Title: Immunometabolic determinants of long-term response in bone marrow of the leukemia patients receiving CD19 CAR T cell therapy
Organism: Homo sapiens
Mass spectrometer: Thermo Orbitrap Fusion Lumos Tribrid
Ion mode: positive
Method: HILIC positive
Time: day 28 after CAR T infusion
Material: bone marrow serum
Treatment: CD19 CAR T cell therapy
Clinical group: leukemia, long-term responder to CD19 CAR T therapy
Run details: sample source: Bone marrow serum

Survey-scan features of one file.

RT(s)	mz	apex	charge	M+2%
282	198.149	1.9e5	-	-
282	114.091	8.8e5	-	-
282	178.290	7.3e5	-	-
282	147.080	2.9e5	-	-
282	292.118	2.2e5	-	-
282	172.133	2.1e5	-	-
282	168.983	1.9e5	-	-
282	191.143	1.7e5	-	-
282	276.196	1.7e5	-	-
282	287.110	1.6e5	-	-
283	102.128	9.9e5	-	-
283	253.105	5.0e5	-	-
283	234.043	3.2e5	-	-
283	416.264	2.5e5	-	-
283	575.256	1.9e5	-	-
283	332.149	1.9e5	-	-
283	139.123	9.4e5	-	-
283	291.253	5.6e5	-	-
283	99.055	4.6e5	-	-
283	228.020	4.4e5	-	-
283	101.107	3.8e5	-	-
283	280.154	2.8e5	-	-
283	198.185	2.1e5	-	-
283	210.009	1.9e5	-	-
284	97.040	1.2e6	-	-
284	226.180	1.0e6	-	-
284	228.196	9.6e5	1	-
284	122.071	6.2e5	-	-
284	147.055	4.0e5	-	-
284	295.137	2.3e5	-	-
284	166.061	2.0e5	-	-
284	537.191	1.8e5	-	-
284	315.161	1.6e5	-	-
285	664.457	2.2e5	-	-
285	104.992	3.1e5	-	-
285	186.994	2.6e5	-	-
285	84.064	1.9e5	-	-
286	81.045	1.2e6	-	-
286	148.097	3.7e5	-	-
286	322.295	2.7e5	-	-
